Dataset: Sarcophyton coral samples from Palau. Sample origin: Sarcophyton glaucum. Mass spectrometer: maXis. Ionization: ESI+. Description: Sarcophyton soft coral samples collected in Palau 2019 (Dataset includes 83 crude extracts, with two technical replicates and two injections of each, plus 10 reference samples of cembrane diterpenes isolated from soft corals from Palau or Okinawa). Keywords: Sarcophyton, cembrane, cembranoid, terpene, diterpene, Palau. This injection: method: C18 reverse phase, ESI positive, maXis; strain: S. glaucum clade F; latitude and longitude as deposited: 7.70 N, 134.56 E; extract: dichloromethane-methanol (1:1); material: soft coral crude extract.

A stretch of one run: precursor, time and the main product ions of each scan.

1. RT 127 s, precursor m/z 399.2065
115.929 1
339.182 18
340.186 3
341.194 2
399.206 100

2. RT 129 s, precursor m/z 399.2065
339.183 21
340.186 5
341.194 1
399.207 100

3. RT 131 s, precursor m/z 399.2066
115.929 3
133.943 3
157.078 1
197.113 1
339.182 22
340.187 3
341.189 3
393.958 1
399.207 100

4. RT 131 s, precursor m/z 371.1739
100.941 5
198.082 40
247.917 8
296.124 100
297.124 8
313.935 5
339.152 7
355.179 7
369.160 8
371.172 15

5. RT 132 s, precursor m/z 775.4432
157.058 6
325.204 5
339.180 4
387.203 11
399.206 100
400.212 21
401.220 11
413.189 7
622.033 5

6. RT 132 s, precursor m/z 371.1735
121.073 7
198.080 49
229.905 7
230.072 9
247.917 13
296.124 100
297.127 16
297.975 9
369.191 13
371.172 21

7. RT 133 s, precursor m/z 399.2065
115.929 8
133.942 8
254.912 3
339.182 21
340.180 5
341.177 3
367.142 21
368.142 6
393.956 4
399.207 100

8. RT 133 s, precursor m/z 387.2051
169.075 6
180.995 5
325.200 5
327.218 9
341.166 19
359.182 20
360.179 5
385.196 14
385.225 14
387.204 100

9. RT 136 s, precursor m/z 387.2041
133.071 10
327.219 7
339.155 10
341.164 13
343.179 9
359.179 24
369.189 23
371.179 8
385.190 24
387.206 100

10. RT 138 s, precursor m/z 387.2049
219.014 6
294.890 5
323.152 5
341.168 9
359.177 19
360.188 7
385.150 6
385.188 37
385.233 6
387.205 100

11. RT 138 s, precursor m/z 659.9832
325.202 36
327.213 16
341.198 82
342.202 14
343.215 52
345.156 15
355.177 100
356.182 16
357.193 24
359.207 21

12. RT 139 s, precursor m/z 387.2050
177.067 7
183.094 10
205.031 10
327.222 9
339.180 9
341.170 32
359.179 37
369.193 13
385.194 31
387.206 100

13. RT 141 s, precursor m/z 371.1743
100.938 15
247.914 35
297.974 10
327.186 9
353.159 16
355.178 15
355.948 13
369.152 10
369.193 14
371.174 100

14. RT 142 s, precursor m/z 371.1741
100.939 14
133.073 11
145.074 11
247.916 13
270.963 9
297.975 12
353.949 14
355.185 10
355.939 12
371.171 100

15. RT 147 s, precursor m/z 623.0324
331.944 10
393.963 17
413.971 12
415.965 12
455.983 17
475.989 18
477.985 32
540.003 79
558.015 26
623.032 100

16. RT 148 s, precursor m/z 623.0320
393.963 19
413.969 11
415.965 11
455.982 18
475.989 19
477.984 34
540.003 81
541.007 11
558.015 27
623.032 100

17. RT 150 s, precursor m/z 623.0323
331.943 10
393.962 19
413.970 11
415.966 11
455.982 17
475.989 18
477.985 32
540.004 90
558.014 27
623.032 100

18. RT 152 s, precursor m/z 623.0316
331.943 12
393.962 20
413.970 14
415.965 13
455.983 21
475.990 21
477.985 33
540.003 93
558.015 29
623.032 100

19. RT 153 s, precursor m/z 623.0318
331.944 12
393.963 18
413.969 12
415.966 11
455.981 16
475.989 19
477.985 32
540.004 80
558.015 26
623.032 100

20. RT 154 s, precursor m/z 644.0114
325.202 100
326.205 22
327.219 31
328.223 12
339.184 16
341.198 46
342.203 10
343.214 13
602.023 19
644.014 22

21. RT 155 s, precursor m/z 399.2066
115.929 2
133.942 1
145.074 1
197.114 1
339.182 27
340.186 7
393.953 1
399.205 100

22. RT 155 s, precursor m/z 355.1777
79.019 3
95.017 3
157.073 4
163.086 3
196.888 3
247.913 3
252.989 3
339.182 11
353.164 3
355.178 100

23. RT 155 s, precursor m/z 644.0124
325.203 100
326.206 34
327.216 46
328.220 17
339.183 25
341.198 47
343.215 16
345.229 11
602.022 23
644.013 50

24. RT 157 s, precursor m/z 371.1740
100.937 14
247.916 14
296.126 8
313.926 8
327.183 12
353.161 28
354.165 10
355.175 8
369.197 11
371.173 100

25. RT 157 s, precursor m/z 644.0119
325.201 100
326.205 21
327.178 10
327.219 33
339.186 17
340.190 11
341.198 16
343.215 13
602.024 16
644.012 28

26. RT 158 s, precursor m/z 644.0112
325.202 100
326.208 37
327.218 30
328.224 8
339.180 20
341.201 36
343.211 22
357.191 8
602.026 20
644.008 17

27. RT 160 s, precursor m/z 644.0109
325.203 100
326.206 30
327.218 42
339.183 29
341.195 36
342.204 11
343.219 20
399.205 15
602.016 20
644.010 39

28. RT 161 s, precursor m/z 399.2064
105.039 1
115.928 1
133.942 1
157.077 1
197.113 1
243.116 1
303.144 2
339.184 10
340.187 3
399.206 100

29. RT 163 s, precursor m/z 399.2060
115.928 10
119.057 2
133.943 6
183.056 2
247.114 2
339.180 11
341.194 3
355.178 2
376.936 2
399.206 100

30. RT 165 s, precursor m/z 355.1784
93.035 5
131.056 7
133.074 5
135.089 11
161.073 6
169.075 5
171.094 5
337.166 17
339.184 13
355.177 100

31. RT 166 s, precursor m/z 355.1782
105.038 3
107.017 3
147.092 4
185.109 4
327.152 3
337.164 14
338.172 5
339.178 6
353.167 4
355.178 100

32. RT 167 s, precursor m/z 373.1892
123.050 7
143.058 7
243.920 5
288.974 7
331.944 9
353.164 7
355.175 20
356.179 8
371.174 30
373.190 100

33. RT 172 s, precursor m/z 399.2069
115.929 6
130.975 6
133.942 8
339.181 28
340.183 6
341.195 5
357.189 4
383.208 3
397.188 3
399.207 100

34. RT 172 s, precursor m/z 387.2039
341.167 13
355.182 4
357.159 5
359.179 10
360.183 7
369.193 8
371.168 5
371.202 6
385.189 69
387.204 100

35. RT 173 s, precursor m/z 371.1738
157.075 18
159.055 16
205.063 20
247.920 30
295.111 17
296.122 17
339.145 62
353.156 26
369.159 23
371.178 100

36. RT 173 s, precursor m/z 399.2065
115.928 5
133.941 4
183.095 2
339.181 26
340.184 4
343.141 2
343.211 3
371.175 3
397.188 3
399.207 100

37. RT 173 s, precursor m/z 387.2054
117.043 1
133.073 1
223.049 1
325.202 2
341.164 3
359.183 4
369.197 7
370.196 1
385.190 15
387.206 100

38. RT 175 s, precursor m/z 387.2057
147.092 1
189.070 1
205.036 1
341.168 1
359.176 2
369.193 5
370.194 1
371.209 1
385.189 13
387.206 100

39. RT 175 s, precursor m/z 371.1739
161.108 11
247.914 17
250.925 10
339.186 32
340.183 14
341.165 9
351.149 9
353.205 9
369.154 13
371.172 100

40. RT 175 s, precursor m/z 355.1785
81.033 9
107.055 10
131.057 7
145.077 9
157.078 16
163.086 9
197.110 8
337.166 8
353.160 27
355.178 100

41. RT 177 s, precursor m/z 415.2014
145.071 2
353.160 10
354.168 2
355.177 22
356.185 5
371.177 5
372.177 3
399.203 4
413.184 7
415.201 100

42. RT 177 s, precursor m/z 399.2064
93.036 9
115.928 22
133.943 11
339.181 41
341.170 12
341.198 16
357.198 16
373.960 9
383.173 8
399.207 100

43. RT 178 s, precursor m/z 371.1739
114.980 7
175.090 8
247.915 12
297.978 8
353.165 14
355.176 9
355.951 8
369.157 46
369.192 21
371.172 100

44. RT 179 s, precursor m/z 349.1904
105.037 97
119.056 51
131.057 100
133.072 80
145.075 53
149.070 81
159.055 73
161.070 48
169.077 49
187.090 57

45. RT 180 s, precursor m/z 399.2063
115.929 10
119.055 2
133.940 4
144.054 6
337.164 2
339.182 14
340.185 3
383.209 3
397.190 8
399.206 100

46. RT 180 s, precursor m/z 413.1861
133.071 4
159.090 4
187.089 5
353.163 98
354.163 26
355.176 8
411.202 8
413.186 100

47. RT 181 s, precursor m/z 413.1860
131.057 4
353.161 100
354.165 20
355.172 6
371.179 5
411.203 4
413.186 98

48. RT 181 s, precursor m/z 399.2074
115.927 4
137.031 11
144.054 67
145.057 5
339.181 18
340.188 4
341.194 6
357.192 4
397.192 39
399.205 100

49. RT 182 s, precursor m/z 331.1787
72.043 19
105.037 17
119.055 19
123.051 17
135.051 17
155.062 18
159.094 19
185.109 17
238.235 100
239.241 19

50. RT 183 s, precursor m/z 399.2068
105.038 5
115.928 8
133.941 6
137.030 5
144.054 29
145.056 4
339.184 21
341.196 6
397.190 35
399.207 100

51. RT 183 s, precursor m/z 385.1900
325.204 5
327.219 4
337.169 8
341.169 6
359.181 9
367.184 5
369.190 8
383.176 5
383.212 4
385.190 100

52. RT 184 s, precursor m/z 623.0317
331.944 10
393.963 17
413.970 11
415.966 10
455.981 15
475.990 17
477.985 32
540.004 80
558.014 27
623.032 100

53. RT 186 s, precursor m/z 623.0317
393.962 20
413.969 12
415.965 12
455.981 18
475.989 22
477.984 34
540.004 91
541.007 10
558.015 29
623.032 100

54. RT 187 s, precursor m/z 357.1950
131.057 38
157.075 51
159.090 52
169.077 49
181.078 85
195.095 55
209.113 63
251.163 69
355.177 100
357.195 74

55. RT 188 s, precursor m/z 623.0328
393.962 13
413.970 10
415.964 9
455.980 13
475.988 15
477.984 28
540.004 79
541.007 9
558.015 25
623.031 100

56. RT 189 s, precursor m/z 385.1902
131.057 1
159.089 1
325.202 1
327.143 1
341.173 1
357.196 2
359.182 2
367.175 4
369.190 1
385.190 100

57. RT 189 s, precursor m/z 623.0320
393.962 14
413.970 11
415.965 10
455.982 15
475.989 16
477.985 29
540.004 82
541.007 10
558.015 27
623.032 100

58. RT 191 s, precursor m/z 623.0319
331.942 9
393.963 16
415.966 9
455.983 13
475.990 17
477.985 29
540.003 73
541.006 9
558.015 23
623.031 100

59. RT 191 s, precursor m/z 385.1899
105.040 1
325.204 3
327.144 6
327.215 1
341.170 4
359.176 4
367.183 1
369.192 3
383.170 1
385.189 100

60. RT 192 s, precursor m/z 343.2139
86.062 8
107.054 8
119.054 14
121.071 13
137.066 9
157.077 9
161.071 12
187.125 11
341.196 27
343.215 100

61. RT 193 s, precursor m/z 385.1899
235.209 3
325.201 6
327.144 5
355.178 3
359.182 5
367.179 4
369.200 4
370.200 3
383.209 5
385.190 100

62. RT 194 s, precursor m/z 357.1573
105.038 5
145.075 6
159.091 5
169.077 5
195.093 4
209.113 5
297.132 100
298.135 17
355.179 8
357.157 81

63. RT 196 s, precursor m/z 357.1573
297.133 100
298.135 13
355.177 11
357.157 77

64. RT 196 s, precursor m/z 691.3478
297.133 20
355.177 7
357.157 100
358.161 21

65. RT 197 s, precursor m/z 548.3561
135.088 69
137.032 100
161.109 49
175.049 58
211.091 54
257.103 51
413.185 53
469.438 66
545.313 92
546.299 49

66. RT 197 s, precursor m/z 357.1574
131.057 11
133.073 13
157.074 13
159.093 15
209.114 10
257.137 10
297.133 100
298.137 11
355.177 44
357.158 52

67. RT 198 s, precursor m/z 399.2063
135.086 5
234.129 4
337.162 4
339.181 39
340.190 6
341.193 8
357.155 4
381.192 7
397.194 7
399.206 100

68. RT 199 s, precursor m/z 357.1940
131.058 12
133.071 16
145.074 24
147.089 11
169.075 12
181.078 20
251.163 17
297.132 48
355.176 35
357.194 100

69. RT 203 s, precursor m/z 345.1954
107.054 42
131.058 41
145.073 44
169.077 55
183.094 36
267.160 39
285.171 40
343.176 100
343.214 94
345.192 38

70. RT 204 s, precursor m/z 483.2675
79.020 1
121.071 1
133.071 1
137.031 3
189.068 2
191.046 2
341.173 2
359.182 2
481.266 1
483.267 100

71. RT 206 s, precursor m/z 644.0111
325.202 100
327.181 14
327.220 39
339.182 43
341.198 42
343.215 33
345.227 22
502.494 16
602.027 13
644.017 26

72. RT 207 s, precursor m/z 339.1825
79.016 5
119.056 7
133.072 12
145.072 15
147.090 7
159.090 10
163.089 5
215.056 6
337.163 6
339.181 100

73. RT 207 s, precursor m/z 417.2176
121.071 2
219.081 2
354.167 4
355.174 4
357.190 3
399.212 2
414.189 3
415.198 11
415.239 2
417.218 100

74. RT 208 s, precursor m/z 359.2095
131.057 40
133.072 31
143.057 30
145.075 35
169.078 35
171.093 31
183.094 30
197.109 32
357.194 100
359.208 42

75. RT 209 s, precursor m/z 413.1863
209.113 1
243.121 1
351.145 3
352.149 1
353.161 24
354.166 3
355.176 3
385.184 1
411.172 2
413.186 100

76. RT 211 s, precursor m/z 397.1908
133.074 2
211.127 2
319.155 4
337.166 18
338.136 4
338.169 3
339.145 13
340.148 2
379.180 6
397.191 100

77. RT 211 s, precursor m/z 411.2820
135.088 13
137.032 100
175.052 48
177.068 16
189.069 22
201.071 15
215.086 31
229.104 18
243.121 16
411.284 10

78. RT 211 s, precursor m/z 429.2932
107.054 9
135.088 9
137.032 100
138.035 8
175.052 22
177.067 19
189.069 14
201.069 10
215.088 12
229.104 10

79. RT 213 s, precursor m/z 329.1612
131.058 11
133.072 10
143.058 11
145.074 15
157.074 10
159.092 15
181.079 15
183.096 11
195.096 14
329.161 100

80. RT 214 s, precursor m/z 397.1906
133.072 2
157.078 2
319.155 3
337.164 12
338.172 4
339.145 5
339.182 2
379.178 6
380.187 2
397.191 100

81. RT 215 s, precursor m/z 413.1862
137.032 5
309.170 11
353.162 72
354.165 12
355.175 11
369.194 6
413.186 100

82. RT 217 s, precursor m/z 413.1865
137.033 4
159.094 5
173.110 8
309.169 11
353.162 81
354.164 16
355.173 12
369.203 5
395.326 6
413.187 100

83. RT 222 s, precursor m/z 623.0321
331.942 11
393.962 21
413.970 12
415.966 12
455.982 17
475.989 20
477.984 33
540.004 87
558.015 26
623.031 100

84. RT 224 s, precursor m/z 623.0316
393.962 18
413.971 10
415.965 11
455.983 16
475.991 17
477.985 32
540.004 83
541.007 9
558.015 29
623.032 100

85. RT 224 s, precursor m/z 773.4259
319.155 4
379.180 6
381.195 10
397.190 68
398.194 17
399.206 100
400.211 21
401.219 9

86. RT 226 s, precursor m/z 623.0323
331.941 9
393.963 14
413.970 9
415.966 11
455.982 15
475.989 17
477.985 30
540.003 81
558.015 25
623.031 100

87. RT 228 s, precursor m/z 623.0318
393.962 15
413.969 10
415.965 11
455.982 14
475.989 17
477.985 31
540.003 81
541.006 9
558.014 26
623.032 100

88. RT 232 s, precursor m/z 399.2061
157.075 5
197.111 4
281.137 5
321.169 18
339.182 27
340.185 5
381.195 19
382.197 5
397.190 10
399.206 100

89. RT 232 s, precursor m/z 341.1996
105.037 31
131.057 24
145.075 25
155.060 39
169.077 44
179.062 26
183.093 24
197.111 35
339.180 100
341.198 95

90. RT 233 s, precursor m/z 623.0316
393.962 17
413.969 11
415.966 9
455.981 14
475.990 16
477.986 28
540.003 74
541.006 8
558.015 23
623.031 100

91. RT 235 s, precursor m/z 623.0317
331.943 10
393.962 20
413.969 11
415.966 10
455.981 17
475.989 20
477.985 35
540.003 84
558.016 27
623.032 100

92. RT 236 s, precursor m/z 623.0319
393.963 18
413.970 12
415.965 12
455.983 16
475.990 18
477.986 29
540.004 85
541.007 10
558.015 29
623.032 100

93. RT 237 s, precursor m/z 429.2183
137.032 1
145.074 1
159.092 1
367.176 1
369.194 21
370.199 6
371.207 2
411.208 1
427.204 1
429.218 100

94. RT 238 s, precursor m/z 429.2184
119.054 1
145.076 1
157.075 1
369.194 20
370.198 6
371.209 1
411.204 2
412.213 1
429.219 100

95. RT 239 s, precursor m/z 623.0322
331.943 8
393.963 16
413.969 11
415.966 11
455.982 14
475.989 15
477.984 29
540.004 81
558.015 25
623.031 100

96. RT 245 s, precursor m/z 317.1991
105.037 91
107.053 71
119.055 71
133.073 89
145.075 100
147.091 68
157.075 79
159.091 72
169.077 65
183.094 76

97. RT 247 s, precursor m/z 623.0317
393.963 16
413.970 10
415.966 11
455.982 15
475.990 18
477.984 31
540.003 83
541.008 10
558.015 25
623.032 100

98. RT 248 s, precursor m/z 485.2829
104.075 5
132.074 3
137.033 1
178.086 1
383.210 2
411.204 2
421.244 1
467.269 1
483.268 12
485.283 100

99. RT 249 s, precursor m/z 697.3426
276.115 3
347.084 1
357.146 9
358.147 1
365.096 1
397.189 1
535.285 10
536.290 4
695.326 4
697.342 100

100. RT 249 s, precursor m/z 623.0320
331.942 9
393.962 18
413.970 12
415.966 11
455.982 15
475.990 19
477.985 32
540.003 88
558.016 28
623.032 100
